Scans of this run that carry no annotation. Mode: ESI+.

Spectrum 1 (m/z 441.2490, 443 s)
395.2854 <999>
112.1134 <903>
283.1721 <724>
313.2059 <659>
113.1236 <575>
394.2809 <385>
200.0812 <260>
380.2513 <242>
396.2759 <196>
312.2061 <159>
225.2051 <138>
396.2932 <120>
282.1818 <115>
367.2791 <108>
228.1661 <106>
321.2050 <106>
265.2373 <101>
282.1583 <101>
229.1173 <97>
293.2333 <97>
379.3159 <95>
380.2650 <95>
409.1261 <95>
327.1285 <92>
343.1949 <92>
285.1670 <90>
284.1690 <88>
236.1681 <83>

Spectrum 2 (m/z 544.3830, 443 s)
117.0913 <999>
133.0883 <799>
115.0810 <347>
371.2289 <336>
89.0614 <303>
59.0489 <296>
335.1591 <283>
115.0730 <264>
513.7869 <245>
149.0228 <227>
527.3662 <227>
267.1400 <169>
207.0648 <165>
527.1985 <155>
177.1074 <138>
59.0462 <134>
372.2371 <131>
175.1366 <127>
471.2623 <127>
335.1728 <123>
321.1357 <121>
388.2341 <121>
473.2168 <121>
362.1999 <117>
219.0784 <114>
355.0977 <110>
223.0595 <107>
505.1211 <107>

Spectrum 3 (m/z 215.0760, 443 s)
200.0826 <999>
185.0627 <268>
201.0912 <202>
215.0787 <139>
198.1275 <118>
199.0855 <104>
115.0551 <95>
201.0822 <73>
141.0718 <69>
183.1080 <69>
182.0795 <68>
157.0666 <66>
198.0944 <63>
167.0816 <62>
174.0943 <62>
179.0980 <59>
195.0372 <59>
159.0796 <52>
155.0859 <46>
201.1196 <46>
128.0617 <45>
186.0616 <45>
142.0741 <44>
169.1003 <43>
186.1016 <43>
199.1185 <43>
131.0822 <41>
145.0645 <41>

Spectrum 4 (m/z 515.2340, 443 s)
350.2180 <999>
350.2043 <794>
351.2076 <141>
149.0224 <133>
497.2610 <119>
497.2444 <113>
498.2422 <93>
299.2108 <87>
261.1280 <86>
409.8136 <86>
357.1820 <82>
332.9917 <76>
133.0830 <73>
381.1378 <73>
171.1237 <69>
506.7863 <67>
87.0615 <66>
454.3562 <66>
199.1057 <64>
486.2325 <60>
242.1952 <55>
487.2631 <55>
101.0570 <53>
193.0597 <53>
393.1354 <53>
443.1208 <51>
443.2906 <51>
203.0393 <49>

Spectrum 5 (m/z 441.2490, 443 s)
112.1141 <999>
395.2869 <620>
283.1691 <492>
380.2664 <448>
112.1077 <374>
113.1201 <332>
396.2897 <308>
394.2723 <253>
282.1728 <217>
395.2690 <182>
313.2105 <176>
283.1819 <175>
282.1573 <156>
394.2903 <153>
127.1189 <142>
284.1793 <142>
100.1076 <137>
200.0932 <137>
238.1369 <128>
239.1420 <128>
395.2226 <121>
200.0830 <115>
70.0686 <105>
109.1029 <103>
425.1990 <103>
107.0913 <94>
96.0939 <91>
207.0640 <91>

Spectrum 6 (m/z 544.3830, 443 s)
117.0873 <999>
175.1330 <852>
133.0900 <832>
133.0810 <575>
135.0915 <570>
371.2404 <428>
177.1131 <424>
363.1274 <330>
89.0627 <325>
207.0634 <304>
413.1237 <287>
335.1596 <287>
485.3403 <261>
371.2223 <245>
336.1703 <235>
83.0867 <214>
345.1802 <197>
457.3332 <180>
151.1870 <176>
99.0817 <171>
504.0680 <167>
257.1512 <163>
351.1543 <163>
131.0674 <154>
207.0811 <154>
152.1074 <150>
450.1517 <146>
254.1827 <141>

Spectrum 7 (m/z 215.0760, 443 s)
200.0820 <999>
185.0630 <240>
198.1291 <118>
175.0574 <76>
156.0945 <66>
186.0950 <53>
105.0718 <53>
198.1061 <52>
128.0623 <52>
187.1056 <51>
179.0885 <45>
92.8982 <43>
123.0866 <43>
201.0888 <39>
200.1034 <38>
121.1057 <36>
169.1075 <36>
172.0784 <34>
199.1113 <33>
213.0665 <28>
128.0677 <28>
117.0656 <26>
132.9327 <26>
141.0753 <26>
158.0699 <26>
197.1034 <26>
173.1308 <25>
189.0794 <25>

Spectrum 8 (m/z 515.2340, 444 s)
350.2138 <999>
351.2145 <116>
114.0949 <112>
306.2358 <110>
332.2010 <99>
306.2180 <90>
481.2097 <81>
306.1515 <79>
497.2499 <74>
433.2367 <73>
349.0643 <70>
356.0856 <70>
111.0479 <66>
170.9982 <64>
341.0353 <64>
490.2352 <61>
498.2432 <60>
505.7666 <58>
173.0907 <57>
341.0704 <57>
346.2313 <57>
101.0651 <55>
513.3862 <53>
193.0580 <52>
439.1540 <52>
361.1880 <47>
475.2681 <47>
507.8007 <46>

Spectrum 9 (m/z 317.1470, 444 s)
159.0805 <999>
197.0935 <554>
163.0743 <535>
225.0949 <526>
201.0934 <517>
299.1976 <470>
197.1039 <456>
243.0971 <441>
199.1137 <350>
135.1270 <309>
187.0770 <304>
189.0892 <270>
283.1647 <262>
253.1598 <259>
283.1796 <259>
198.0990 <250>
299.1637 <246>
225.0849 <245>
121.1006 <239>
205.0898 <234>
129.0697 <226>
160.0799 <223>
205.0809 <220>
169.1102 <212>
300.1733 <206>
183.0866 <206>
260.1192 <200>
161.1015 <197>

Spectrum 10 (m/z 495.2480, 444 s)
283.1791 <999>
437.1417 <793>
213.0752 <641>
279.1973 <544>
283.1868 <383>
349.1959 <381>
207.0536 <366>
179.0729 <309>
387.2242 <309>
411.3038 <309>
451.2346 <309>
414.1283 <284>
263.1615 <272>
338.0170 <254>
403.2587 <248>
413.1221 <248>
477.2355 <242>
190.0646 <230>
358.0924 <230>
409.1841 <230>
437.2408 <218>
244.0992 <206>
278.1974 <200>
438.1716 <200>
481.2654 <200>
452.2278 <194>
207.0642 <191>
229.0417 <188>

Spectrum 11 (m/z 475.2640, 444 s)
229.1575 <999>
326.1499 <727>
133.0300 <696>
211.1138 <621>
202.1131 <605>
394.2538 <590>
397.1598 <590>
259.2084 <545>
349.0999 <545>
177.1131 <530>
349.1339 <514>
120.0914 <500>
89.0665 <484>
362.1923 <484>
134.0988 <469>
295.2058 <469>
342.2773 <469>
112.1092 <409>
161.1190 <409>
458.2272 <393>
140.0705 <378>
279.1459 <378>
89.0572 <363>
148.0430 <363>
181.1697 <363>
249.1311 <363>
276.0462 <363>
321.1025 <363>

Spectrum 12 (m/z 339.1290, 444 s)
262.1377 <999>
253.1078 <869>
162.1364 <804>
237.1347 <766>
324.1536 <752>
124.0798 <688>
258.1071 <636>
173.0960 <625>
244.0945 <532>
251.1466 <506>
252.1571 <506>
211.0710 <493>
173.1048 <454>
299.1748 <428>
283.1668 <415>
253.1313 <389>
237.1123 <376>
94.0677 <363>
256.0958 <363>
169.0999 <350>
321.1860 <350>
186.0577 <337>
133.1033 <324>
299.2033 <324>
238.1295 <311>
322.1575 <311>
149.1287 <285>
277.0866 <285>

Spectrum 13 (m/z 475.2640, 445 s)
475.2669 <999>
265.1068 <161>
414.1646 <123>
265.1191 <119>
365.1011 <117>
295.1703 <103>
190.1070 <101>
414.2182 <86>
435.1737 <82>
213.0910 <80>
430.1211 <80>
111.0480 <74>
339.2144 <72>
395.1003 <72>
302.1968 <70>
181.1094 <64>
211.1416 <64>
310.0245 <64>
430.2677 <64>
222.9102 <62>
253.1516 <59>
429.1212 <59>
201.1221 <55>
351.1588 <55>
413.3857 <55>
305.1823 <53>
447.2484 <53>
271.0688 <51>

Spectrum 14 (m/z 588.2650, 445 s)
463.2106 <999>
100.1130 <774>
358.1724 <159>
563.4084 <140>
464.2017 <127>
503.1989 <120>
503.2209 <115>
352.1599 <108>
415.1536 <104>
485.1286 <100>
59.0528 <97>
163.0746 <89>
494.3665 <83>
117.0927 <79>
228.0684 <78>
461.2483 <78>
133.0892 <76>
333.1503 <72>
241.1594 <70>
310.1971 <70>
460.3219 <70>
510.3481 <70>
103.0806 <69>
181.1124 <66>
259.9164 <66>
343.1662 <66>
104.9965 <65>
127.0797 <64>

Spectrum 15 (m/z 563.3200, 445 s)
212.1135 <999>
280.1859 <853>
211.1116 <823>
265.1093 <461>
280.1706 <306>
279.1783 <267>
505.3511 <265>
371.6801 <222>
467.2622 <162>
213.1156 <161>
149.0209 <157>
367.3055 <127>
547.2917 <127>
441.8052 <124>
491.0917 <114>
220.9389 <111>
402.2080 <111>
422.8009 <108>
279.1680 <95>
147.0383 <95>
318.7386 <95>
482.8207 <92>
529.1702 <92>
183.1396 <87>
401.1835 <84>
210.1299 <81>
318.1550 <78>
341.1669 <78>

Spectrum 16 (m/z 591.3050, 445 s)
221.1179 <999>
155.0967 <738>
177.1125 <602>
131.0899 <579>
201.0906 <545>
241.1564 <545>
419.0191 <534>
410.2511 <466>
465.2064 <443>
533.2879 <443>
538.3652 <443>
535.3094 <409>
103.0749 <386>
238.1664 <386>
298.2265 <386>
448.1758 <386>
503.0786 <386>
429.2299 <375>
332.1792 <363>
370.1783 <352>
415.2070 <352>
446.2240 <352>
464.2188 <341>
510.0151 <341>
582.7457 <341>
207.1356 <329>
277.2124 <318>
413.1208 <318>

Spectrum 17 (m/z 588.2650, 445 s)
100.1128 <999>
463.2189 <586>
463.2033 <311>
503.1993 <302>
553.2697 <257>
83.0866 <232>
545.2163 <227>
309.2377 <194>
100.1246 <187>
175.1310 <145>
237.1327 <142>
535.3000 <140>
588.2714 <137>
161.0879 <130>
420.2609 <115>
296.2071 <110>
231.1064 <105>
516.9955 <105>
298.0553 <100>
505.9710 <100>
447.0577 <97>
503.2181 <97>
101.0968 <95>
299.2086 <92>
501.1477 <92>
176.1398 <90>
322.2080 <90>
476.2955 <87>

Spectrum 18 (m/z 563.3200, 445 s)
212.1155 <999>
211.1165 <903>
280.1833 <440>
546.3369 <310>
279.1853 <300>
279.1705 <282>
265.0997 <243>
207.0712 <236>
99.0493 <197>
265.1159 <194>
280.1728 <185>
488.0368 <175>
105.0209 <153>
505.3409 <147>
280.1968 <143>
149.0200 <138>
266.1192 <138>
523.2789 <125>
207.0602 <119>
464.6648 <116>
558.2813 <113>
315.1109 <109>
289.0719 <103>
473.1586 <103>
412.0404 <100>
267.1390 <97>
339.2328 <94>
497.2835 <94>

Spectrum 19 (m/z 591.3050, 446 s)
487.6558 <999>
282.2637 <558>
525.2943 <533>
149.0221 <457>
395.0604 <440>
229.0595 <432>
563.2907 <415>
205.1187 <406>
574.3112 <389>
562.2861 <372>
295.1887 <347>
296.2206 <322>
492.2877 <322>
510.9413 <322>
434.7285 <313>
133.0880 <305>
395.0855 <279>
569.7173 <279>
210.1030 <262>
311.1136 <262>
367.1535 <262>
481.1101 <262>
495.7203 <254>
99.0430 <245>
131.0671 <237>
296.2054 <228>
551.2282 <228>
538.2700 <220>

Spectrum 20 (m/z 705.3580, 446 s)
705.3666 <999>
633.8748 <25>
688.2007 <23>
533.6888 <23>
465.3604 <22>
563.2090 <22>
621.2735 <21>
555.1839 <20>
687.3813 <18>
694.1151 <17>
446.9209 <16>
657.3647 <16>
249.1394 <16>
319.1925 <16>
395.2993 <16>
460.1310 <15>
541.1993 <15>
341.0127 <14>
565.3815 <14>
625.3251 <14>
265.1143 <14>
424.2905 <14>
413.0972 <12>
457.2295 <12>
279.1351 <12>
313.1727 <12>
400.1904 <12>
409.2409 <12>

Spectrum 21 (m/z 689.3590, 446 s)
223.1583 <999>
476.7303 <734>
644.2288 <702>
350.2556 <687>
670.4710 <593>
352.1307 <577>
268.1340 <546>
677.6577 <546>
411.2373 <531>
461.2673 <531>
672.2709 <531>
251.1755 <515>
478.2688 <515>
684.7489 <500>
297.2086 <484>
169.9356 <437>
450.7480 <437>
461.1044 <437>
629.3710 <437>
648.2209 <437>
501.2346 <422>
503.7488 <422>
367.2907 <406>
211.1124 <390>
261.1294 <390>
299.1332 <390>
587.3038 <390>
208.0661 <375>

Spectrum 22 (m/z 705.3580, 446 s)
705.3655 <999>
311.2397 <25>
666.4807 <21>
661.1268 <18>
607.0927 <18>
323.0974 <17>
687.3939 <17>
439.2550 <13>
584.9835 <13>
290.3505 <12>
375.1491 <12>
237.1561 <12>
380.1512 <12>
647.2527 <11>
323.1994 <10>
203.1156 <10>
665.2841 <10>
250.0485 <9>
309.1949 <9>
455.1216 <9>
193.1445 <9>
198.1516 <9>
457.7734 <9>
463.2112 <9>
133.0938 <8>
275.1865 <8>
373.1671 <8>
417.9268 <8>

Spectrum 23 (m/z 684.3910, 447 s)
684.3860 <999>
649.8917 <444>
215.1272 <330>
401.3261 <290>
628.3224 <287>
144.0782 <213>
571.2720 <163>
367.1541 <157>
347.2279 <151>
149.0965 <136>
354.7199 <133>
121.0660 <126>
447.3549 <126>
211.1305 <123>
602.1076 <117>
428.2539 <114>
667.1994 <114>
479.2978 <111>
494.7845 <111>
472.1797 <92>
473.2753 <92>
479.2829 <92>
287.1440 <89>
591.7461 <89>
211.1055 <86>
345.1599 <86>
369.1135 <86>
629.7304 <86>

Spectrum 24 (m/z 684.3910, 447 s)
229.0607 <999>
395.2167 <670>
359.1424 <636>
410.1163 <613>
569.2001 <579>
324.2172 <556>
604.3990 <545>
300.1904 <533>
385.1480 <488>
459.2517 <477>
561.2169 <477>
544.1623 <465>
603.0175 <454>
215.1092 <443>
144.0821 <431>
265.1048 <431>
667.1946 <431>
321.1536 <420>
665.3495 <420>
413.1011 <409>
460.4091 <375>
560.8743 <375>
280.2089 <363>
667.2117 <355>
606.1640 <352>
276.1508 <329>
582.4148 <329>
149.0226 <318>

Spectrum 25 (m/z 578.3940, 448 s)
279.1348 <999>
564.4236 <725>
227.1775 <700>
415.8244 <700>
465.3260 <700>
314.1551 <662>
211.0205 <650>
430.8206 <650>
183.1042 <625>
476.2721 <625>
305.1371 <600>
413.2686 <600>
499.3607 <600>
470.7133 <587>
430.3245 <575>
457.8424 <549>
500.3557 <549>
323.2411 <537>
380.2143 <537>
560.2592 <537>
562.1497 <524>
465.3430 <500>
569.9133 <500>
378.7170 <487>
464.2666 <487>
478.1678 <487>
86.1032 <450>
413.7921 <450>

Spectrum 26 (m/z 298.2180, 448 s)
211.0757 <999>
239.1450 <87>
189.0547 <84>
175.0761 <77>
281.1463 <56>
189.1032 <55>
220.1279 <52>
212.1225 <48>
185.0993 <47>
198.1328 <46>
281.1590 <43>
185.1406 <42>
263.1491 <40>
180.0973 <40>
195.1167 <39>
171.1158 <39>
197.0987 <39>
189.0873 <38>
265.1130 <37>
207.1160 <37>
251.1567 <35>
225.0958 <35>
233.1365 <33>
252.1482 <33>
190.0848 <32>
183.0817 <32>
143.0903 <31>
172.0787 <31>

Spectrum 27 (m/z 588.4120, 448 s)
117.0886 <999>
175.1302 <588>
117.0967 <534>
279.0991 <484>
59.0522 <267>
532.1605 <235>
100.1099 <220>
427.0135 <206>
233.1771 <205>
189.0975 <159>
544.0945 <151>
571.4008 <151>
257.1942 <142>
100.1161 <133>
331.1489 <130>
101.1171 <125>
176.1344 <125>
115.0747 <116>
357.2122 <116>
99.0776 <113>
428.2242 <113>
346.7135 <110>
107.9701 <104>
334.7007 <104>
171.0639 <99>
571.2145 <99>
101.0994 <90>
161.1182 <90>

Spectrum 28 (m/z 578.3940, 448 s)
483.2273 <999>
98.0997 <889>
480.6883 <780>
217.1314 <719>
416.8239 <682>
99.0832 <621>
522.3711 <621>
500.8743 <618>
564.9258 <597>
207.0615 <536>
282.1484 <524>
357.1672 <524>
522.8622 <524>
208.1776 <475>
84.0869 <463>
523.3805 <451>
280.1608 <402>
335.1653 <390>
538.3207 <378>
263.0733 <365>
327.1579 <353>
333.1947 <353>
270.1416 <341>
129.1080 <329>
172.0737 <329>
241.1578 <329>
396.2593 <329>
473.2407 <329>

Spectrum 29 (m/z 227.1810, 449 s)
143.1195 <999>
209.1057 <662>
212.0882 <562>
83.0844 <544>
128.0640 <524>
181.0970 <490>
142.0783 <406>
145.1369 <386>
145.1264 <382>
172.0785 <373>
186.0942 <337>
141.0751 <321>
184.0772 <313>
199.0805 <313>
171.1133 <309>
141.0678 <280>
166.0763 <276>
100.9576 <272>
158.0607 <272>
199.1140 <272>
210.1279 <264>
152.0598 <244>
184.0877 <244>
61.0410 <231>
212.0806 <221>
109.1020 <219>
154.0689 <199>
187.0480 <195>

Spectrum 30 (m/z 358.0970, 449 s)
129.0152 <999>
129.0222 <951>
281.1514 <941>
172.0733 <847>
173.0938 <580>
185.0969 <561>
83.0539 <552>
271.1680 <542>
311.0662 <542>
303.0838 <466>
139.0024 <438>
239.1300 <421>
135.1147 <419>
211.0693 <409>
230.2038 <409>
300.1964 <400>
261.1539 <381>
101.0656 <362>
171.9790 <362>
266.1201 <362>
341.1744 <362>
116.9936 <352>
265.2007 <295>
171.1147 <285>
327.1848 <285>
237.0554 <276>
247.1148 <276>
267.1713 <276>

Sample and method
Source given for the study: cover crops
Preparation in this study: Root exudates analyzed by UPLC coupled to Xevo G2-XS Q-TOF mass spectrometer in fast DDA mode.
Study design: Root exudates of about 19 cover crop species were profiled by untapped LC-MS/MS in data-dependent acquisition mode. Each species has about three replicates, alongside pooled QC and blank samples. The design supports comparing exudate profiles between species.
Material: root exudate
Dataset: CoverCrop RootExudates LCMS/MS DDA
Tags: cover crops
